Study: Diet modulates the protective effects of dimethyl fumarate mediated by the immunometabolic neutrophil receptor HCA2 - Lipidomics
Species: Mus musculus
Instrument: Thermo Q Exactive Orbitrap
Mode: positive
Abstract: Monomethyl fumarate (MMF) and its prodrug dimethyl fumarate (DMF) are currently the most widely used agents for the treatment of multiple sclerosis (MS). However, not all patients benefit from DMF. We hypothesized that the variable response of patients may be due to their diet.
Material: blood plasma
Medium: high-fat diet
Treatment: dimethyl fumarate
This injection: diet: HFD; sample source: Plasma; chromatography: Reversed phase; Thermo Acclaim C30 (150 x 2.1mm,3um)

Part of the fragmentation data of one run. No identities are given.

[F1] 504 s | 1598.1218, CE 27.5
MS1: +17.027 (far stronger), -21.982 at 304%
# mass/charge;intensity
146.9823;16
184.0739;100
407.8029;10
437.8724;11
486.8940;11
542.4957;11
609.4951;16
645.4904;32
646.4949;17
770.4915;12

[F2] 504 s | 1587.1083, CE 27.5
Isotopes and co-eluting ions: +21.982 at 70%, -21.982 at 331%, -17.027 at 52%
# mass/charge;intensity
146.9818;6
184.0738;100
198.0891;4
240.3167;3
526.7878;3
634.9283;3
645.4858;4
646.4968;3
765.3718;3
770.4844;4

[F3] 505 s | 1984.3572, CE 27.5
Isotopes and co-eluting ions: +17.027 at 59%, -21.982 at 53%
# mass/charge;intensity
184.0739;100
198.0900;8
248.0047;3
248.9081;4
332.0222;4
478.3352;9
498.2195;5
550.3334;7
645.4960;7
1973.5455;7

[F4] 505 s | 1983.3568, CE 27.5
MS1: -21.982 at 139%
# mass/charge;intensity
146.9818;8
184.0740;100
198.0895;11
263.7416;8
478.3347;16
542.4969;8
550.3341;27
666.4911;9
1487.5371;10
1531.6155;11

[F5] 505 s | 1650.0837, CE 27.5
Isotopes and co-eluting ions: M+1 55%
# mass/charge;intensity
184.0740;57
303.8142;43
338.0249;44
393.0743;41
450.6141;48
645.4854;100
646.4916;65
785.4482;63
821.1130;54
1132.9120;51

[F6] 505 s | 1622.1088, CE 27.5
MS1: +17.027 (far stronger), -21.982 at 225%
# mass/charge;intensity
184.0735;100
517.5399;21
540.8998;24
577.8161;25
645.4898;95
769.4861;48
792.7315;27
1170.7279;28
1302.4077;28
1526.3107;33

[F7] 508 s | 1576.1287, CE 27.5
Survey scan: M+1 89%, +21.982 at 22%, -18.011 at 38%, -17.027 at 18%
# mass/charge;intensity
124.9995;2
148.5270;1
184.0738;100
185.0759;1
507.5596;3
806.5540;2

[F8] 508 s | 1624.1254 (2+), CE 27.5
# mass/charge;intensity
550.3329;21
623.5051;12
645.4872;100
646.4904;46
769.4826;68
770.4814;30
806.5741;21
807.5777;17
828.5533;61
829.5555;35

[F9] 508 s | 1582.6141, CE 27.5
# mass/charge;intensity
146.9821;22
184.0738;62
542.4920;46
623.5065;8
645.4865;100
646.4882;9
666.4841;51
725.5665;16
769.4794;45
828.5530;28

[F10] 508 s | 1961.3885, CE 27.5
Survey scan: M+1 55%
# mass/charge;intensity
184.0743;39
542.4960;56
645.4853;100
646.4913;34
666.4927;43
667.4922;29
725.5587;24
769.4849;34
828.5555;22
1638.2255;19

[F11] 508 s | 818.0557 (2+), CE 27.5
# mass/charge;intensity
163.9707;6
176.9965;6
184.0739;100
192.5113;6
197.7528;6
200.9993;7
223.1220;6
237.4888;6
478.3313;9
668.8448;9

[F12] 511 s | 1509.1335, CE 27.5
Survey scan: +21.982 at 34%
# mass/charge;intensity
104.1075;1
125.0001;4
184.0739;100
806.5725;2

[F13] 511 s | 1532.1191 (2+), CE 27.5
# mass/charge;intensity
542.4925;81
543.4957;38
645.4879;56
646.4908;35
666.4853;100
667.4891;52
725.5591;60
726.5633;39
769.4799;38
828.5538;38

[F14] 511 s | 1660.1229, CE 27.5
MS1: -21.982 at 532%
# mass/charge;intensity
146.9822;34
198.0895;9
623.5065;10
645.4873;100
649.5242;9
671.5023;91
769.4803;40
795.4955;37
828.5572;23
854.5733;19

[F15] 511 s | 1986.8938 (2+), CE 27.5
# mass/charge;intensity
542.4923;25
645.4876;100
646.4913;44
666.4852;37
667.4932;12
725.5580;29
769.4803;66
770.4843;29
828.5536;78
829.5559;33

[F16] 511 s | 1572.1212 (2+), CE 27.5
# mass/charge;intensity
542.4907;43
645.4866;100
646.4930;22
666.4820;51
667.4892;18
725.5605;33
769.4771;60
770.4841;22
806.5710;27
828.5513;55

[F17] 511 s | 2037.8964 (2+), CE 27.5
# mass/charge;intensity
623.5050;6
645.4868;100
645.5897;6
646.4920;27
666.4872;5
769.4799;60
770.4828;22
828.5542;67
829.5610;22
3178.7893;5

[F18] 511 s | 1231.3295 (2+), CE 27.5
# mass/charge;intensity
198.0890;3
623.5048;12
645.3790;3
645.4880;100
646.4927;28
647.4999;3
769.4821;44
770.4869;16
828.5556;36
829.5547;12

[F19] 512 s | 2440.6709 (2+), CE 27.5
# mass/charge;intensity
639.8543;11
645.4860;100
646.4913;30
769.4758;75
770.4838;19
828.5562;84
829.5556;21
924.1655;10
935.6297;11
1220.2249;11

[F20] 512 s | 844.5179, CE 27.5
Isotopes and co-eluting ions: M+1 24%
# mass/charge;intensity
86.0966;82
91.9487;52
91.9550;29
162.9563;100
184.0742;22
519.1980;10
563.0250;12
785.4607;20

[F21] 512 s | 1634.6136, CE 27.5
# mass/charge;intensity
146.9822;17
198.0895;3
513.2386;3
623.5062;11
645.4876;100
646.4913;8
769.4804;35
770.4858;3
828.5551;18
829.5571;2

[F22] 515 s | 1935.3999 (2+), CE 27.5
# mass/charge;intensity
542.4930;51
577.5649;41
645.4858;100
666.4885;62
667.4868;34
725.5627;38
760.6330;38
769.4850;71
828.5551;48
829.5653;42

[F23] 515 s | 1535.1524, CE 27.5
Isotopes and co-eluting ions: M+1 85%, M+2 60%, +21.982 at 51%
# mass/charge;intensity
125.0001;3
146.9826;5
184.0739;100
198.0889;2
542.4875;2
645.4849;3
646.4881;3
769.4682;1
770.4814;1
832.5859;1

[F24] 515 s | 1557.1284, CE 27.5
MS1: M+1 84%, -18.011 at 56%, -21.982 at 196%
# mass/charge;intensity
146.9817;18
184.0739;14
542.4926;100
577.5637;6
637.1340;6
666.4867;77
671.5034;62
725.5558;21
795.4959;25
854.5719;15

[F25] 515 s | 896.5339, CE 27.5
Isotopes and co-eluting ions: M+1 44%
# mass/charge;intensity
86.0967;30
91.9477;7
91.9540;16
146.9822;37
371.3148;3
443.3023;3
623.5040;11
645.4870;100
769.4789;31
828.5457;10

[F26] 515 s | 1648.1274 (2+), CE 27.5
# mass/charge;intensity
645.4865;100
646.4957;32
671.5050;39
672.5058;18
769.4797;51
770.4832;15
795.4988;22
828.5533;48
829.5605;15
854.5701;15

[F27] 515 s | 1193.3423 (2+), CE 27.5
# mass/charge;intensity
542.4910;83
543.4990;26
645.4904;68
666.4854;100
671.5029;65
672.5063;29
725.5538;56
795.4947;39
828.5521;27
854.5791;25

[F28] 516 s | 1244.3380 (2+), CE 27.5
# mass/charge;intensity
577.5661;13
645.4873;100
646.4895;30
671.5040;52
672.5052;15
769.4827;54
770.4855;17
795.4970;32
828.5561;32
854.5656;21

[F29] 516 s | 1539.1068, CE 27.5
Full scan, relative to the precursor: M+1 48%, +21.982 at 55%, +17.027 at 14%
# mass/charge;intensity
184.0739;100
185.0775;6
186.0783;2
198.0896;2
577.5613;2
645.4910;2
666.4815;4
858.3492;2
1134.9569;2
1427.4758;2

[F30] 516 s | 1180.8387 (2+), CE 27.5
# mass/charge;intensity
542.4937;81
543.4958;44
645.4866;100
646.4897;42
666.4844;85
667.4874;53
701.5618;36
725.5562;45
769.4799;54
828.5554;38

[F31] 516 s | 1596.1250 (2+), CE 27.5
# mass/charge;intensity
542.4951;54
645.4839;100
646.4929;38
666.4819;61
671.5071;59
725.5625;34
769.4822;65
795.4948;36
828.5513;74
854.5709;52

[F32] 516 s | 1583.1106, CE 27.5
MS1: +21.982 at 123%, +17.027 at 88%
# mass/charge;intensity
146.9821;31
184.0737;60
542.4941;55
577.5681;33
645.4831;100
666.4885;37
701.5623;33
725.5569;24
769.4852;27
1285.8557;18

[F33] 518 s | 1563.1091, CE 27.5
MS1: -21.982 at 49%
# mass/charge;intensity
146.9816;8
184.0739;100
542.4955;11
577.5642;13
645.4901;7
646.4890;4
666.4913;6
671.5067;7
701.5593;8
702.5667;7

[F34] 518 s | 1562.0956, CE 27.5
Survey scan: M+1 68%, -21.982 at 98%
# mass/charge;intensity
146.9816;11
184.0739;100
198.0893;5
542.4960;8
577.5668;11
645.4929;10
646.4945;8
671.5065;5
701.5594;9
702.5647;6

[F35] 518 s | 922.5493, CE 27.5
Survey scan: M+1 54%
# mass/charge;intensity
86.0966;25
91.9517;18
146.9821;39
174.9307;4
508.0651;4
649.5159;9
671.3979;7
671.5031;100
795.5021;25
854.5624;12

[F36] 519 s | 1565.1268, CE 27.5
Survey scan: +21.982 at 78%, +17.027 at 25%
# mass/charge;intensity
124.9997;4
146.9817;5
184.0739;100
185.0769;6
576.5598;5
577.5686;5
578.5657;4
645.4949;4
701.5585;5
1004.5128;3

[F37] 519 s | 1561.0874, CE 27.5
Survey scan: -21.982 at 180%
# mass/charge;intensity
146.9824;48
184.0738;100
571.4762;27
572.4738;25
577.5637;17
645.4880;59
646.4939;26
695.4612;17
754.5354;21
1369.6526;16

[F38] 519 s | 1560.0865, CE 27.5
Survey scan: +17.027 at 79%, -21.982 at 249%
# mass/charge;intensity
146.9821;69
184.0738;31
571.4738;39
577.5667;31
645.4863;100
671.5065;24
695.4678;30
754.5406;25
769.4830;31
828.5527;30

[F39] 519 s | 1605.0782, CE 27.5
# mass/charge;intensity
146.9818;12
184.0739;100
341.8304;6
411.3395;6
411.9399;6
577.5662;13
645.4871;14
646.4892;9
666.4841;8
773.2653;8

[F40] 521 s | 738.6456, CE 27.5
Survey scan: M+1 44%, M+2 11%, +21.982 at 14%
# mass/charge;intensity
60.0812;1
86.0967;4
104.1072;1
125.0004;1
184.0741;100

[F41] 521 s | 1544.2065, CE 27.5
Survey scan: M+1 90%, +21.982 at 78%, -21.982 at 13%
# mass/charge;intensity
124.9999;3
146.9822;3
184.0740;100
577.5656;6
578.5707;6
701.5648;5
702.5698;4
869.6567;3
1077.5353;3
1089.2008;3

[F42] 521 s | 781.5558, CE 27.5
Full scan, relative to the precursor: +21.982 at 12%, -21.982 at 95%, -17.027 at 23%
# mass/charge;intensity
60.0813;1
86.0967;5
91.9538;3
111.9056;1
146.9829;4
147.9859;1
184.0739;100
185.0774;9
228.0319;1
598.4888;3

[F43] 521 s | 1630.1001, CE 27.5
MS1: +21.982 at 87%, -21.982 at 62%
# mass/charge;intensity
130.2001;3
146.9818;12
179.8906;4
184.0739;100
198.9886;4
274.1104;4
338.4161;5
622.4927;6
645.4940;7

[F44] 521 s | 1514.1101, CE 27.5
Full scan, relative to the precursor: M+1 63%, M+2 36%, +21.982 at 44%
# mass/charge;intensity
104.1073;1
125.0003;3
184.0740;100
185.0776;1
198.0894;1
407.5749;1
577.5628;2
782.5644;2
1312.9016;1
1321.8406;1

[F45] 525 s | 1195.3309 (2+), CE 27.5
# mass/charge;intensity
313.2746;5
489.2380;2
599.5037;8
600.5093;3
621.4872;100
622.4915;29
745.4803;46
746.4830;12
804.5538;45
805.5579;14

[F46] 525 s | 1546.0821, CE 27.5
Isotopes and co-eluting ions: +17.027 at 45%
# mass/charge;intensity
125.0002;3
184.0739;100
782.5736;4

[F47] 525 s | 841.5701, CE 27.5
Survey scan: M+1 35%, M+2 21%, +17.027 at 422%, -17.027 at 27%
# mass/charge;intensity
89.0601;17
91.9491;100
91.9552;36
177.9493;18
184.0749;20
309.2852;16
459.7654;15
514.8399;19

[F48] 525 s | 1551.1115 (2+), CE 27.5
# mass/charge;intensity
602.9308;27
621.4811;100
732.5669;29
737.4204;26
745.4794;79
746.4803;46
754.5425;33
782.5658;38
804.5552;97
805.5624;34

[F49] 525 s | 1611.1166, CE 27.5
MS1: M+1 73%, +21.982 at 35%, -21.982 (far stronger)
# mass/charge;intensity
146.9817;30
184.0736;100
191.8145;24
227.3906;24
463.0520;34
599.7278;32
621.4914;64
622.4952;38
693.1813;29
699.6470;29

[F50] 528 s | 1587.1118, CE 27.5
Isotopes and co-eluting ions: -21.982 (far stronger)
# mass/charge;intensity
146.9823;27
184.0739;7
313.2733;6
599.5039;9
621.4874;100
622.4904;55
745.4807;32
746.4839;21
804.5540;25
805.5562;17

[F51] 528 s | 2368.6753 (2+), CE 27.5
# mass/charge;intensity
599.5065;7
621.4872;89
622.4903;21
745.4807;66
746.4860;14
796.5886;6
804.5537;100
805.5578;26
1586.1047;9
1587.1318;7

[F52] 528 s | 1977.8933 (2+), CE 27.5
# mass/charge;intensity
599.5056;8
621.4871;100
622.4908;24
745.4802;63
746.4824;17
796.5863;3
804.5542;85
805.5576;24
1586.1111;4
1587.1205;3

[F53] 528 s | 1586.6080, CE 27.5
# mass/charge;intensity
146.9822;19
198.0895;4
313.2742;6
489.2392;3
599.5066;8
621.4874;100
622.4913;8
745.4805;37
746.4813;2
804.5542;24

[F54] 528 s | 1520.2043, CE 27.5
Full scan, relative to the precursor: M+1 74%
# mass/charge;intensity
147.3675;2
171.8743;2
184.0739;100
184.1973;2
278.5159;2
420.2602;2
624.3794;2
767.4567;2
1113.8861;2
1121.6847;2

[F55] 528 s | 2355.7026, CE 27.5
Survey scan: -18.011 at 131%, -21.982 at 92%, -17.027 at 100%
# mass/charge;intensity
184.0740;100
185.0777;5
198.0897;4
435.4055;2
621.4865;7
745.4876;3
782.5748;10
783.5706;3
804.5593;2
1188.2786;2

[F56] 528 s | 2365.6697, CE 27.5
# mass/charge;intensity
184.0739;100
198.0896;9
478.3329;16
526.3288;21
621.4911;18
745.4819;11
782.5670;10
801.5497;12
804.5515;11
820.5190;9

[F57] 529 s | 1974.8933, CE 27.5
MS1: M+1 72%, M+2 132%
# mass/charge;intensity
184.0738;100
198.0893;38
478.3299;67
526.3338;62
801.5424;15
802.0499;21
820.5214;25
1076.7749;23
1192.3359;14
1192.8243;21

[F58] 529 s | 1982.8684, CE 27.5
# mass/charge;intensity
184.0739;100
185.0770;8
198.0888;6
478.3313;4
526.3353;8
527.3405;4
621.4936;4
782.5723;4
783.5734;4
1753.3273;4

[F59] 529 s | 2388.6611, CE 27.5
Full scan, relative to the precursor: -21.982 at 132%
# mass/charge;intensity
181.1252;7
184.0739;100
222.3001;9
371.7261;10
621.4893;13
805.9767;14
932.0285;12
1736.5861;14
2314.0010;16

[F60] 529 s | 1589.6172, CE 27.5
# mass/charge;intensity
125.0002;3
146.9821;2
184.0740;100
185.0774;3
198.0897;2
621.4869;3
622.4922;5
623.4950;3
782.5791;2
806.5629;1
